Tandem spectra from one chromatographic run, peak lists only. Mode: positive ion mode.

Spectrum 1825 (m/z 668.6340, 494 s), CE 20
57.0344[0.19] 59.0500[1.00] 60.0567[0.14]
87.0449[0.21] 101.0969[0.15] 115.0760[0.29]
117.0915[0.57] 133.0858[0.11] 175.1329[0.35]
195.1478[0.10] 199.1331[0.35] 215.1274[0.15]
233.1750[0.19] 283.2625[0.18] 311.2939[0.10]
337.0404[0.11] 369.3001[0.12] 395.3135[0.09]
661.3011[0.10]

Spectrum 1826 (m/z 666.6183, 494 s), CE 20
57.0344[0.08] 59.0500[1.00] 60.0534[0.07]
74.8858[0.04] 89.0603[0.07] 101.0969[0.05]
108.0862[0.04] 115.0758[0.13] 117.0913[0.62]
118.0944[0.08] 133.0858[0.05] 153.1015[0.04]
159.1793[0.04] 175.1328[0.35] 176.1372[0.07]
177.1128[0.05] 204.1792[0.05] 233.1742[0.14]
234.1775[0.05] 285.9002[0.04] 311.2948[0.09]
354.8048[0.04] 497.2719[0.09] 498.2744[0.13]
552.3336[0.05] 553.3342[0.25] 554.3400[0.40]
609.3984[0.10] 610.4029[0.42]

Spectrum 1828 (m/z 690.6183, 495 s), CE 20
57.0344[0.17] 59.0500[1.00] 71.0648[0.41]
71.0694[0.69] 73.0292[0.09] 87.0447[0.16]
89.0603[0.14] 99.0811[0.08] 101.0965[0.07]
108.0861[0.06] 115.0757[0.18] 117.0912[0.54]
129.1022[0.10] 133.0860[0.20] 157.1223[0.15]
159.1391[0.07] 168.1066[0.07] 171.1381[0.18]
175.1335[0.32] 184.0730[0.08] 233.1751[0.24]
283.2636[0.23] 286.3323[0.08] 288.7969[0.07]
297.2748[0.08] 311.2953[0.19] 349.2594[0.09]
354.8808[0.06] 393.3478[0.10] 452.4072[0.11]
527.2930[0.07] 540.0983[0.06] 565.6691[0.06]
661.1485[0.08]

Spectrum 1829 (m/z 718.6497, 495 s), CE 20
57.0345[0.06] 59.0500[0.33] 87.0445[0.04]
89.0606[0.01] 99.0809[0.04] 101.0965[0.03]
108.0858[0.04] 115.0759[0.06] 117.0914[0.16]
137.1073[0.01] 157.1222[0.03] 166.1278[0.02]
175.1328[0.10] 176.1361[0.01] 184.0734[1.00]
204.1534[0.01] 233.1748[0.09] 262.1952[0.01]
291.2164[0.03] 308.2411[0.01] 349.2582[0.01]
577.5182[0.03] 603.5339[0.02]

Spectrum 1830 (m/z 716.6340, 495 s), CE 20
55.9366[0.06] 57.0345[0.08] 59.0500[0.78]
73.0292[0.08] 87.0448[0.14] 89.0605[0.16]
101.0601[1.00] 103.0759[0.09] 107.9103[0.06]
115.0757[0.08] 117.0914[0.56] 124.0817[0.09]
133.0862[0.17] 153.1015[0.07] 159.1021[0.08]
162.9592[0.06] 175.1327[0.30] 184.0733[0.48]
233.1746[0.20] 339.2891[0.25] 388.2411[0.08]
442.3239[0.07] 544.2005[0.07] 657.7338[0.07]

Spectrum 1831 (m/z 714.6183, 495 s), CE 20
57.0343[0.12] 59.0501[0.50] 101.0601[0.11]
106.1236[0.06] 115.0757[0.08] 117.0911[0.30]
128.8719[0.07] 157.1227[0.07] 175.1325[0.20]
185.0810[0.33] 233.1743[0.11] 313.2732[0.13]
327.2869[0.06] 356.1752[0.06] 371.4128[0.06]
441.3201[1.00] 455.3347[0.10] 513.8062[0.06]
551.5038[0.89] 591.6224[0.07] 659.3693[0.07]

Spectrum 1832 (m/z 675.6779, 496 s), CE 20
57.0344[0.11] 59.0500[1.00] 76.9553[0.04]
87.0448[0.09] 89.0602[0.04] 99.0808[0.06]
101.0967[0.08] 101.9148[0.04] 108.0864[0.07]
115.0757[0.14] 117.0913[0.56] 118.0944[0.08]
129.1025[0.31] 133.0862[0.04] 157.1229[0.06]
175.1198[0.04] 175.1327[0.29] 176.1361[0.06]
193.0175[0.04] 224.1702[0.05] 233.1753[0.18]
265.2499[0.05] 291.2175[0.05] 349.2573[0.04]
375.3369[0.09] 379.3317[0.07] 393.3476[0.80]
411.3582[0.41] 452.4086[0.07] 453.4147[0.23]
584.7361[0.04]

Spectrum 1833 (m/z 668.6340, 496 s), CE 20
59.0500[1.00] 80.9487[0.14] 87.0448[0.21]
99.0811[0.13] 115.0755[0.19] 117.0914[0.67]
143.0705[0.13] 175.1329[0.52] 199.1329[0.49]
215.1269[0.29] 233.1748[0.16] 283.2650[0.19]
311.2933[0.29] 369.3007[0.15] 369.3560[0.13]
395.3192[0.15] 413.3228[0.14]

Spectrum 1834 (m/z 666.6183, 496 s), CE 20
50.9523[0.04] 53.9113[0.04] 57.0343[0.10]
59.0500[1.00] 60.0535[0.07] 87.0446[0.06]
89.0598[0.06] 97.1019[0.04] 101.0967[0.05]
115.0757[0.11] 117.0914[0.60] 118.0944[0.08]
175.1329[0.26] 176.1353[0.05] 233.1753[0.15]
234.1785[0.06] 290.7004[0.04] 311.2940[0.14]
458.7809[0.05] 496.2740[0.04] 497.2729[0.18]
498.2748[0.14] 553.3328[0.26] 554.3383[0.36]
609.3992[0.10] 610.4031[0.37]

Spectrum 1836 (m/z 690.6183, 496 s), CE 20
57.0344[0.18] 59.0501[1.00] 73.0291[0.09]
87.0448[0.08] 89.0603[0.17] 101.0965[0.10]
108.0861[0.07] 115.0756[0.23] 117.0914[0.65]
126.0592[0.06] 129.1019[0.09] 133.0860[0.11]
157.1218[0.09] 160.1978[0.06] 171.1384[0.17]
175.1328[0.39] 177.1123[0.12] 184.0739[0.11]
195.0640[0.07] 233.1745[0.31] 283.2627[0.22]
311.0294[0.06] 311.2933[0.35] 393.3468[0.10]
394.3507[0.10] 452.4102[0.13]

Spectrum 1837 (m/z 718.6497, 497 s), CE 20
57.0344[0.08] 59.0500[0.36] 60.0535[0.01]
71.0668[0.13] 71.0708[0.02] 87.0448[0.04]
99.0810[0.04] 101.0965[0.05] 108.0863[0.04]
115.0758[0.07] 117.0913[0.20] 133.0860[0.01]
137.1073[0.01] 146.1120[0.01] 157.1224[0.02]
159.1379[0.01] 166.1280[0.03] 175.1330[0.12]
184.0733[1.00] 195.1484[0.02] 204.1545[0.01]
233.1747[0.09] 291.2164[0.03] 577.5219[0.03]
603.5353[0.02]

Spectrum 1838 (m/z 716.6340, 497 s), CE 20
57.0345[0.17] 59.0501[0.68] 65.8871[0.06]
73.0292[0.07] 87.0450[0.07] 89.0603[0.13]
101.0602[1.00] 101.0966[0.10] 115.0756[0.13]
117.0914[0.61] 133.0860[0.19] 175.1333[0.25]
177.1122[0.09] 184.0733[0.43] 233.1756[0.14]
291.2174[0.08] 316.1054[0.05] 339.2897[0.12]
356.2472[0.06] 468.2493[0.07] 553.5109[0.11]
575.5004[0.08]

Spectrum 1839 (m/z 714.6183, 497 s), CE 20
57.0344[0.11] 59.0500[0.48] 99.0807[0.06]
101.0603[0.14] 108.0861[0.08] 115.0758[0.10]
117.0913[0.27] 133.0855[0.07] 147.0652[0.07]
175.1333[0.16] 185.0806[0.39] 233.1756[0.14]
313.2737[0.19] 369.2986[0.10] 441.3219[0.73]
441.3796[0.09] 468.0287[0.06] 551.5042[1.00]

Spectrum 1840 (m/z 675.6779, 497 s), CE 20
57.0344[0.12] 59.0500[1.00] 60.0538[0.04]
89.0606[0.05] 101.0966[0.05] 115.0756[0.17]
117.0914[0.81] 118.0947[0.07] 129.1022[0.31]
133.0856[0.04] 157.1230[0.05] 166.1277[0.04]
175.1329[0.38] 176.1359[0.05] 188.2065[0.04]
233.1744[0.17] 291.2126[0.04] 360.9415[0.04]
379.3258[0.06] 393.3473[0.65] 411.3579[0.27]
452.4090[0.10] 453.4127[0.30] 541.3113[0.05]
623.6284[0.04] 646.0530[0.04]

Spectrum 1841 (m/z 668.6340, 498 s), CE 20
57.0344[0.22] 59.0500[1.00] 87.0446[0.20]
94.1063[0.14] 99.0815[0.12] 115.0755[0.32]
117.0912[0.51] 157.1221[0.13] 175.1330[0.30]
177.1132[0.13] 199.1329[0.50] 215.1279[0.25]
233.1751[0.20] 283.2630[0.14] 302.2471[0.12]
369.3032[0.13] 395.3232[0.12] 413.2375[0.12]
465.2711[0.13] 663.8319[0.14] 668.6278[0.19]

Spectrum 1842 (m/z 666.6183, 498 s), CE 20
57.0345[0.11] 59.0500[1.00] 60.0535[0.05]
87.0449[0.08] 101.0965[0.08] 115.0758[0.11]
117.0913[0.75] 118.0946[0.10] 124.0814[0.05]
133.0861[0.05] 146.0938[0.05] 175.1328[0.47]
233.1751[0.20] 311.2940[0.14] 497.2723[0.19]
498.2749[0.13] 552.3289[0.07] 553.3345[0.29]
554.3401[0.44] 609.3940[0.07] 610.4009[0.39]
636.9795[0.05]

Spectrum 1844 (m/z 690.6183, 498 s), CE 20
57.0344[0.15] 59.0500[1.00] 60.0534[0.06]
73.0291[0.07] 87.0446[0.20] 89.0606[0.09]
99.0813[0.06] 101.0966[0.12] 108.0857[0.07]
115.0757[0.19] 117.0913[0.61] 129.1021[0.09]
133.0857[0.07] 157.1221[0.07] 171.1383[0.15]
175.1335[0.31] 177.1125[0.08] 184.0744[0.11]
233.1742[0.30] 283.2633[0.19] 288.9164[0.05]
291.2160[0.08] 311.2938[0.29] 394.3481[0.14]
418.8789[0.06] 452.4059[0.11]

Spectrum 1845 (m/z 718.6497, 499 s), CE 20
57.0345[0.07] 59.0501[0.35] 73.0292[0.01]
87.0446[0.04] 89.0602[0.01] 99.0808[0.05]
101.0967[0.03] 108.0862[0.04] 115.0757[0.06]
117.0913[0.17] 118.0942[0.01] 133.0860[0.01]
137.1067[0.02] 157.1229[0.02] 159.1382[0.02]
173.1175[0.01] 175.1330[0.13] 176.1368[0.01]
184.0734[1.00] 204.1538[0.01] 224.1699[0.01]
233.1749[0.09] 291.2168[0.03] 349.2606[0.02]
407.2976[0.01] 577.5193[0.03] 603.5324[0.02]

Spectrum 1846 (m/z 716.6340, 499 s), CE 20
57.0345[0.12] 59.0501[0.90] 71.0639[0.23]
71.0687[0.95] 71.0722[0.16] 73.0292[0.13]
87.0448[0.12] 89.0603[0.26] 99.0806[0.07]
101.0602[1.00] 115.0755[0.18] 117.0914[0.54]
131.0886[0.11] 133.0864[0.16] 153.1015[0.06]
175.1329[0.25] 177.1124[0.11] 184.0731[0.37]
233.1748[0.16] 335.2911[0.06] 339.2908[0.10]
442.3291[0.07] 553.5074[0.09]

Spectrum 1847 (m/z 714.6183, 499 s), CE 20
52.0211[0.08] 57.0344[0.11] 59.0500[0.69]
82.0353[0.09] 87.0442[0.09] 101.0603[0.17]
101.0965[0.10] 115.0757[0.16] 117.0914[0.45]
133.0860[0.11] 142.9610[0.08] 175.1329[0.23]
185.0806[0.35] 195.1482[0.11] 199.1326[0.10]
233.1754[0.09] 255.2729[0.09] 267.2693[0.11]
313.2727[0.24] 427.3056[0.08] 441.3214[0.91]
522.4250[0.09] 551.5025[1.00]

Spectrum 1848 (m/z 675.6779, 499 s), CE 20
57.0343[0.12] 59.0500[1.00] 87.0447[0.09]
89.0602[0.05] 99.0809[0.08] 101.0600[0.04]
105.9115[0.04] 108.0862[0.05] 115.0757[0.13]
115.0867[0.05] 117.0914[0.62] 129.1025[0.31]
137.1068[0.04] 157.1223[0.05] 175.1328[0.33]
176.1364[0.07] 195.1491[0.07] 233.1743[0.21]
277.6939[0.05] 349.2585[0.09] 379.3313[0.09]
393.3477[0.43] 411.3571[0.18] 452.4130[0.07]
453.4110[0.21] 498.3555[0.05]

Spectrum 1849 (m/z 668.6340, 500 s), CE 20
57.0345[0.14] 59.0501[1.00] 60.0564[0.17]
87.0449[0.19] 89.0602[0.13] 101.0962[0.13]
115.0758[0.20] 117.0911[0.46] 135.9228[0.10]
166.1272[0.14] 175.1330[0.32] 199.1328[0.41]
215.1276[0.20] 227.1993[0.12] 283.2633[0.14]
311.2940[0.15] 369.3014[0.16] 563.5025[0.14]
668.6287[0.25]

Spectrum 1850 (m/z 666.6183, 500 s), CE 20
57.0030[0.04] 57.0344[0.10] 59.0500[1.00]
60.0536[0.07] 73.0292[0.05] 87.0446[0.05]
89.0604[0.08] 96.9221[0.04] 99.0812[0.05]
115.0759[0.14] 117.0913[0.63] 133.0856[0.07]
175.1332[0.25] 233.1750[0.16] 291.2154[0.07]
311.2941[0.07] 452.7923[0.05] 497.2699[0.15]
498.2755[0.07] 553.3345[0.21] 554.3395[0.32]
609.3957[0.09] 610.4025[0.30]

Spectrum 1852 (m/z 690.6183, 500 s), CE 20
57.0346[0.17] 59.0500[1.00] 73.0296[0.10]
87.0450[0.13] 89.0606[0.08] 99.0809[0.14]
101.0970[0.10] 106.9548[0.05] 115.0762[0.18]
117.0914[0.57] 124.0802[0.07] 128.0690[0.06]
129.1027[0.09] 133.0865[0.12] 171.1384[0.22]
173.1190[0.07] 175.1325[0.33] 177.1127[0.08]
184.0743[0.14] 233.1752[0.24] 237.2870[0.06]
245.1180[0.07] 283.2635[0.13] 291.2171[0.09]
311.2953[0.21] 324.6856[0.06] 343.3269[0.07]
348.3901[0.06] 393.3452[0.11] 394.3480[0.07]
412.3597[0.10] 452.4112[0.13] 655.0515[0.07]

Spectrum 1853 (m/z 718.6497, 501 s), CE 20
57.0344[0.09] 59.0500[0.43] 60.0535[0.02]
87.0446[0.05] 89.0605[0.02] 99.0810[0.04]
101.0604[0.01] 101.0967[0.04] 108.0860[0.05]
115.0759[0.07] 117.0912[0.19] 133.0855[0.01]
137.1071[0.02] 157.1228[0.03] 166.1281[0.01]
173.1178[0.01] 175.1331[0.12] 176.1352[0.01]
177.1122[0.01] 184.0734[1.00] 195.1487[0.01]
199.2323[0.01] 199.8431[0.01] 233.1747[0.10]
262.1955[0.02] 291.2163[0.03] 349.2590[0.01]
577.5168[0.04] 603.5367[0.02]

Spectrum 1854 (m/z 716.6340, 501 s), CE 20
57.0344[0.08] 59.0500[0.87] 60.0536[0.05]
73.0292[0.12] 87.0449[0.09] 87.8857[0.06]
89.0604[0.07] 101.0603[1.00] 103.0759[0.10]
115.0753[0.13] 117.0911[0.44] 124.0811[0.08]
133.0862[0.25] 142.1033[0.05] 175.1331[0.26]
177.1124[0.17] 184.0733[0.33] 190.1203[0.11]
204.0197[0.06] 233.1750[0.20] 291.2158[0.10]
339.2913[0.07] 383.2344[0.07] 432.8436[0.07]
525.1802[0.07] 575.4992[0.10] 611.8362[0.07]
623.3395[0.08] 667.4369[0.08]

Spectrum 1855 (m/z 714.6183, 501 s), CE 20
51.9131[0.06] 57.9077[0.05] 59.0500[0.51]
71.0677[1.00] 87.0449[0.07] 101.0603[0.12]
101.0966[0.07] 115.0758[0.10] 117.0913[0.20]
133.0857[0.08] 157.1228[0.07] 175.1333[0.19]
185.0810[0.17] 233.1756[0.07] 243.9772[0.06]
283.2627[0.09] 313.2742[0.12] 321.2841[0.06]
441.3220[0.46] 469.3524[0.07] 480.4433[0.06]
551.5048[0.46] 565.5206[0.07] 668.2504[0.06]

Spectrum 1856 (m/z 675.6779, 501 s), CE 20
57.0344[0.16] 59.0500[1.00] 60.0534[0.07]
62.8932[0.04] 63.9509[0.05] 66.9488[0.04]
74.8868[0.05] 85.9362[0.04] 87.0448[0.07]
99.0812[0.10] 101.0965[0.09] 115.0756[0.17]
117.0912[0.68] 118.0947[0.10] 129.1025[0.20]
133.0858[0.07] 147.8175[0.04] 157.1228[0.06]
166.1276[0.04] 175.1324[0.36] 176.1368[0.06]
221.0991[0.04] 233.1749[0.18] 234.1791[0.06]
291.2169[0.06] 330.8365[0.05] 337.0379[0.05]
393.3473[0.37] 406.1216[0.04] 411.3581[0.16]
453.4132[0.16]

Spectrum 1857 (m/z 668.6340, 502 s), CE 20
57.0344[0.19] 59.0500[1.00] 60.0565[0.37]
60.9038[0.13] 87.0448[0.29] 88.8706[0.11]
115.0755[0.32] 117.0912[0.53] 157.1856[0.11]
175.1328[0.34] 199.1329[0.46] 215.1277[0.23]
233.1745[0.33] 283.2617[0.14] 367.2857[0.13]
369.3001[0.24] 395.3145[0.14] 453.0724[0.13]
567.5522[0.13] 668.6254[0.15]

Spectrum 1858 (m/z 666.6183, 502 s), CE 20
57.0344[0.14] 58.0164[0.04] 59.0500[1.00]
60.0534[0.05] 87.0450[0.04] 89.0606[0.05]
99.0808[0.07] 101.0966[0.07] 108.0864[0.09]
115.0758[0.15] 117.0911[0.63] 118.0946[0.09]
133.0862[0.11] 159.1377[0.04] 175.1328[0.33]
176.1360[0.06] 233.1743[0.15] 291.2165[0.07]
311.2939[0.09] 397.2877[0.05] 497.2700[0.17]
498.2745[0.11] 553.3344[0.26] 554.3388[0.42]
609.3994[0.11] 610.4021[0.47]

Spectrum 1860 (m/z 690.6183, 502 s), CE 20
57.0344[0.11] 59.0500[1.00] 62.9016[0.05]
73.0295[0.08] 87.0447[0.14] 89.0602[0.08]
99.0808[0.09] 101.0964[0.08] 108.0863[0.05]
115.0755[0.17] 117.0914[0.48] 129.1023[0.05]
133.0862[0.09] 157.1220[0.08] 168.1092[0.05]
171.1375[0.20] 175.1325[0.29] 184.0732[0.07]
233.1748[0.21] 283.2632[0.08] 291.2146[0.07]
311.2947[0.12] 393.3465[0.08] 394.3492[0.08]

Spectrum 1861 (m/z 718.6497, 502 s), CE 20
57.0345[0.08] 59.0500[0.42] 60.0537[0.01]
81.0706[0.01] 87.0445[0.05] 89.0604[0.02]
99.0810[0.04] 101.0602[0.01] 101.0966[0.06]
108.0862[0.04] 115.0757[0.09] 117.0913[0.20]
118.0952[0.01] 129.1731[0.01] 133.0861[0.02]
137.1069[0.03] 157.1224[0.04] 159.1375[0.01]
166.1276[0.01] 175.1329[0.15] 176.1358[0.01]
184.0733[1.00] 233.1749[0.11] 234.1785[0.01]
291.2172[0.04] 320.2352[0.01] 349.2577[0.02]
577.5181[0.03] 592.7744[0.01] 603.5332[0.02]

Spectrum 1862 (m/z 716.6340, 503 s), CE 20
57.0344[0.13] 59.0501[0.90] 73.0294[0.12]
87.0446[0.10] 89.0605[0.19] 101.0602[1.00]
101.0972[0.06] 115.0762[0.14] 117.0913[0.68]
124.0806[0.06] 133.0860[0.21] 151.8575[0.07]
157.1225[0.08] 159.1020[0.11] 168.1069[0.13]
175.1325[0.30] 177.1124[0.16] 184.0738[0.43]
233.1748[0.24] 339.2887[0.10] 553.5101[0.08]
575.5078[0.11] 687.9633[0.08]

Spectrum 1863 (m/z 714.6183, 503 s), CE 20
57.0344[0.15] 59.0501[0.91] 101.0605[0.31]
117.0914[0.39] 118.9797[0.12] 160.9308[0.12]
168.9933[0.13] 175.1327[0.36] 185.0803[0.22]
233.1758[0.26] 313.2750[0.14] 427.3039[0.16]
441.3215[0.97] 551.5044[1.00] 565.5182[0.15]

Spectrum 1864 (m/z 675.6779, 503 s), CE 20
51.9135[0.04] 57.0345[0.13] 59.0501[1.00]
60.0537[0.04] 71.0639[0.11] 71.0687[0.63]
71.0720[0.09] 87.0447[0.06] 89.0601[0.06]
99.0809[0.04] 101.0968[0.10] 115.0758[0.17]
117.0913[0.60] 129.1025[0.15] 175.1333[0.35]
176.1368[0.08] 233.1743[0.20] 234.1761[0.05]
254.8637[0.04] 393.3466[0.29] 411.3597[0.14]
452.4039[0.05] 453.4139[0.17] 590.7000[0.05]

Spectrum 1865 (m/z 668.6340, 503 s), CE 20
57.0345[0.16] 58.9786[0.09] 59.0501[1.00]
60.0564[0.34] 87.0446[0.19] 99.0815[0.11]
101.0970[0.11] 117.0915[0.55] 133.0861[0.16]
175.1335[0.21] 199.1326[0.33] 215.1275[0.24]
233.1743[0.22] 283.2635[0.16] 311.2951[0.18]
406.6716[0.10]

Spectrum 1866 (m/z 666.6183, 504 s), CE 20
57.0344[0.15] 58.9230[0.05] 59.0501[1.00]
87.0448[0.07] 89.0599[0.05] 99.0809[0.09]
101.0968[0.09] 108.0870[0.05] 115.0757[0.17]
117.0913[0.79] 118.0946[0.18] 133.0865[0.05]
141.1477[0.05] 175.1329[0.41] 233.1744[0.24]
239.8030[0.05] 266.8386[0.05] 291.2168[0.09]
311.2937[0.13] 497.2720[0.12] 498.2726[0.12]
552.3296[0.07] 553.3352[0.25] 554.3373[0.55]
603.9579[0.05] 609.3983[0.18] 610.4011[0.40]

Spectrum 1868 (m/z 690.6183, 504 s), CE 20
57.0345[0.16] 59.0500[1.00] 73.0291[0.07]
87.0447[0.15] 88.0525[0.06] 89.0602[0.12]
99.0809[0.07] 101.0966[0.06] 108.0862[0.07]
115.0758[0.23] 117.0911[0.55] 124.0814[0.06]
129.1020[0.09] 132.0550[0.06] 133.0857[0.13]
137.1068[0.08] 146.0933[0.10] 157.1223[0.09]
171.1380[0.18] 175.1330[0.37] 184.0733[0.08]
233.1746[0.19] 283.2639[0.11] 311.2949[0.10]
325.8657[0.06] 393.3505[0.09] 412.3631[0.06]
502.1281[0.06]

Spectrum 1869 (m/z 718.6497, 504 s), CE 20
57.0343[0.08] 59.0500[0.44] 73.0292[0.01]
87.0446[0.05] 99.0809[0.04] 101.0967[0.05]
108.0859[0.05] 115.0758[0.10] 117.0913[0.24]
118.0949[0.01] 133.0860[0.01] 137.1068[0.02]
157.1228[0.04] 165.8742[0.01] 166.1278[0.02]
175.1331[0.16] 184.0733[1.00] 184.0972[0.01]
204.1537[0.01] 233.1747[0.11] 262.1949[0.01]
291.2168[0.04] 349.2574[0.02] 372.1417[0.01]
402.0309[0.01] 407.2989[0.02] 425.3068[0.01]
483.3522[0.01] 577.5160[0.05] 603.5287[0.02]

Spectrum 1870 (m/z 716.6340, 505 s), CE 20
57.0345[0.07] 59.0500[0.68] 67.0548[0.06]
73.0291[0.09] 87.0446[0.11] 89.0604[0.15]
101.0602[1.00] 101.0959[0.08] 102.0682[0.08]
102.9020[0.06] 103.0760[0.09] 115.0754[0.20]
117.0911[0.46] 131.0879[0.09] 133.0861[0.22]
146.0941[0.07] 153.1013[0.06] 159.1020[0.07]
175.1327[0.27] 177.1120[0.07] 184.0734[0.33]
218.1517[0.07] 233.1741[0.14] 258.0242[0.06]
291.2145[0.08] 381.8068[0.06] 464.6507[0.05]
479.5518[0.06] 503.3031[0.07] 662.1928[0.07]

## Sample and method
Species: Homo sapiens
Mass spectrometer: Thermo Q Exactive Plus Orbitrap
Clinical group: lean
Material: adipose tissue
Sample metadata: depot location: Subcutaneous
Project: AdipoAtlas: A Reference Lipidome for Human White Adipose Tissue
